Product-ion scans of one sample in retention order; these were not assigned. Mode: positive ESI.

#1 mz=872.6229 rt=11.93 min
Intense (above 50% of base peak)	872.6163	870.6089
Moderate (10-50%)	323.1110	397.1911	324.1152	441.3184	261.1962	721.9029	99.0797	118.0813

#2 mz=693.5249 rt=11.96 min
Intense (above 50% of base peak)	693.5238	623.3777	567.3222
Moderate (10-50%)	511.2639	147.0089	624.3889	226.9470	149.0979	691.4578	690.5278

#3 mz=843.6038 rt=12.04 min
Intense (above 50% of base peak)	843.6070
Moderate (10-50%)	362.9204	784.5723	783.5983	379.7975	166.0968	133.0831	473.3174	784.6050	786.6257

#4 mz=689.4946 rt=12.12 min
Intense (above 50% of base peak)	689.4971
Moderate (10-50%)	577.3721	578.3823	465.2432
Faint (below 10%)	82.9496	586.4271	163.0069	283.9574	124.0861	93.9955

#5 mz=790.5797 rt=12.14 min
Intense (above 50% of base peak)	790.5806
Moderate (10-50%)	184.0690	351.2186	619.4427	787.5893	348.1721	678.4445	124.0710	226.9540	354.8977

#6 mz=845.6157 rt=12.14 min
Intense (above 50% of base peak)	845.6107
Moderate (10-50%)	843.6060	101.0645	784.5842	785.5931	775.5409	162.0494	297.0997	323.2866	555.0165

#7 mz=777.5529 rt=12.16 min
Intense (above 50% of base peak)	777.5493	775.5366
Moderate (10-50%)	285.0982	267.0854	665.4227	112.0649	406.2524
Faint (below 10%)	193.0873	316.1535	177.0822

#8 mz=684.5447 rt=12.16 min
Intense (above 50% of base peak)	239.0533
Moderate (10-50%)	295.1155	313.1273	149.0570	195.0638	314.1279	221.0457	369.1876	240.0589	179.0276

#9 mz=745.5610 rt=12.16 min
Intense (above 50% of base peak)	745.5634
Moderate (10-50%)	216.9186	743.5383	193.1536	257.0560	291.2303	235.1202	184.0730	241.0607	84.0710

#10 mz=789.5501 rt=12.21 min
Intense (above 50% of base peak)	789.5511
Moderate (10-50%)	787.5881	786.5881
Faint (below 10%)	184.0728	677.4150	279.0838	679.4504	393.1494	678.4365	297.0945

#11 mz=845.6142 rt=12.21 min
Intense (above 50% of base peak)	845.6168
Moderate (10-50%)	843.6525	297.0990	843.5941	235.1016
Faint (below 10%)	842.6456	279.0798	157.1175	597.8924	104.0075

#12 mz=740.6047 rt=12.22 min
Intense (above 50% of base peak)	239.0545	221.0439
Moderate (10-50%)	257.0651	240.0613	369.1889	160.0364	167.0577	307.2704	281.2817	258.0642

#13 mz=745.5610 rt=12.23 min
Intense (above 50% of base peak)	745.5594
Moderate (10-50%)	633.4301	184.0672	239.0522	634.4316
Faint (below 10%)	743.5244	523.3214	689.4980	266.1674	257.0670

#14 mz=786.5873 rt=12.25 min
Intense (above 50% of base peak)	279.0842	786.5847	297.0948
Moderate (10-50%)	353.1571	235.0938	784.5695	280.0881	261.0696	677.4263	354.1635

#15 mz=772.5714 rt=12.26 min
Intense (above 50% of base peak)	772.5659
Moderate (10-50%)	391.2823	335.2175	350.2043	285.0918	278.1314	265.0735	392.2821	354.1992	424.2665

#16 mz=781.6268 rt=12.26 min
Intense (above 50% of base peak)	279.0857	353.1599
Moderate (10-50%)	297.0956	336.1440	251.0914	235.0937	290.1389	261.0706	298.0952	410.2188

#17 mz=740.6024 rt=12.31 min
Intense (above 50% of base peak)	239.0515
Moderate (10-50%)	257.0637	221.0404	216.9222	149.0553	240.0503	177.0454	195.0593	149.0793	617.8317

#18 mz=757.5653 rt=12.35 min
Intense (above 50% of base peak)	757.5662
Moderate (10-50%)	299.0580	691.5026	359.0231	300.0584	281.0457	692.5090	149.0432	755.5652	301.0519

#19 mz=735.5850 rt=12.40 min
Intense (above 50% of base peak)	521.3934	391.2556	409.2676
Moderate (10-50%)	226.9488	393.2559	251.1375	392.2598	522.3968	257.0640	177.1139

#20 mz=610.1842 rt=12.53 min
Intense (above 50% of base peak)	355.0683
Moderate (10-50%)	285.0080	239.0941	299.0611	356.0686	149.0410	221.0816	418.9937	415.0366	281.0498

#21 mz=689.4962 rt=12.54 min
Intense (above 50% of base peak)	689.4944
Moderate (10-50%)	241.0678	577.3759	197.0810	465.2468
Faint (below 10%)	579.3832	239.0553	89.0529	286.7074	87.9742

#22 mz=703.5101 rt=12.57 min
Intense (above 50% of base peak)	703.5116
Moderate (10-50%)	162.0432	281.2995	343.2375	560.5006	233.0833	176.0568	353.2755	645.3590	386.8340

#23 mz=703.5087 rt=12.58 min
Intense (above 50% of base peak)	703.5087
Moderate (10-50%)	226.9516	591.3865	479.2506	520.3802	664.4179	163.0692	148.9302	184.0667	701.5198

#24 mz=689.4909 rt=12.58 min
Intense (above 50% of base peak)	689.4926
Moderate (10-50%)	241.0653	577.3696	578.3765	407.2380	546.4463	579.3812	465.2355	687.5596	353.1215

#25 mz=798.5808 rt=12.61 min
Intense (above 50% of base peak)	798.5827
Moderate (10-50%)	190.0127	349.1345	184.0670	686.4617	302.0016	226.9547	181.0448	565.4394	343.0463

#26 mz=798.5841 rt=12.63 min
Intense (above 50% of base peak)	798.5862
Moderate (10-50%)	132.0970
Faint (below 10%)	406.2143	109.0917	627.0858	118.0797	363.2259	405.2333	115.0769	135.0424

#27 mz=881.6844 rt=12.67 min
Intense (above 50% of base peak)	392.1745	374.1588	448.2392
Moderate (10-50%)	328.1472	375.1584	149.0551	290.9375	364.1579	309.0808	346.1771

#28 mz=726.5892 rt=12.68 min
Intense (above 50% of base peak)	253.0662
Moderate (10-50%)	253.1149	181.0478	327.1335	606.5494	241.0667	127.1520	724.6738	104.0213	369.8739

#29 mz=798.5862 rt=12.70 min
Intense (above 50% of base peak)	798.5828
Faint (below 10%)	181.0426	253.0705	207.0592	226.9474	686.4588	348.1290	176.2107	404.2222	539.4426

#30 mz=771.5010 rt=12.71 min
Intense (above 50% of base peak)	703.5104	704.5165
Moderate (10-50%)	218.9180	555.4099	554.4020	424.2714	480.3316	414.2755	255.9249	117.0861

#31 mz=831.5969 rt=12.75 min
Intense (above 50% of base peak)	831.5944	703.5104
Moderate (10-50%)	719.4556	828.6444	97.0678	308.0794	334.1384	704.5220	135.1123	290.1386

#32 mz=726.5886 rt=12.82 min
Intense (above 50% of base peak)	253.0688	685.4300
Moderate (10-50%)	327.1469	309.1324	254.0698	161.0560	724.6760	235.0538	687.4542	593.6111

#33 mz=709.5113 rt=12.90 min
Intense (above 50% of base peak)	607.3891	663.4498	551.3290	705.5131	664.4557	495.2615	706.5181
Moderate (10-50%)	608.3925	496.2703	552.3251

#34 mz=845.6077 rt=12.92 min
Intense (above 50% of base peak)	845.6096
Moderate (10-50%)	279.0840	842.6418	785.5881
Faint (below 10%)	685.4272	298.1041	180.1120	181.1051	297.0941	733.4730

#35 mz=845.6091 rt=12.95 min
Intense (above 50% of base peak)	845.6063
Moderate (10-50%)	297.0956	179.1204	261.0710	279.0845	180.1107	193.9876	233.0960	842.6505
Faint (below 10%)	181.1306

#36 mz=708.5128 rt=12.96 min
Intense (above 50% of base peak)	607.3900	663.4530	495.2664	551.3289
Moderate (10-50%)	664.4561	608.3966	552.3358	496.2667	704.5252	705.5114

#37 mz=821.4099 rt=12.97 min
Intense (above 50% of base peak)	685.4352
Moderate (10-50%)	686.4387	687.4481	162.0983	688.4413
Faint (below 10%)	155.1131	158.0903	328.7563	157.0954	687.6264

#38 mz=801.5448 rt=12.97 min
Intense (above 50% of base peak)	138.0993	685.4323	137.1031
Moderate (10-50%)	139.0914	121.0595	141.0965	135.0889	686.4392	143.0783	138.0641

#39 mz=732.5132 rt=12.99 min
Intense (above 50% of base peak)	687.4449	688.4527
Moderate (10-50%)	607.3986	551.3389	128.9478	135.1194
Faint (below 10%)	90.9716	686.4447	313.2092	729.5143

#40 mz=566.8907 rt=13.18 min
Intense (above 50% of base peak)	226.9490	158.9610
Moderate (10-50%)	227.9527	162.0549	218.9154	268.0613	65.8878	243.1116	224.0631	57.9130

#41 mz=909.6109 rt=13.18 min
Intense (above 50% of base peak)	247.1643
Moderate (10-50%)	124.0820	248.1671	226.9525
Faint (below 10%)	286.9844	430.9137	410.8645	611.9724	839.6598	109.9680

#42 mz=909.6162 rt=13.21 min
Intense (above 50% of base peak)	247.1663
Moderate (10-50%)	124.0819	248.1675	226.9514
Faint (below 10%)	905.6295	794.6435	663.6991	709.5198	355.0787	837.6700

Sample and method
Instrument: maXis
Run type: blank
Dataset: 3D WinCF Tubes
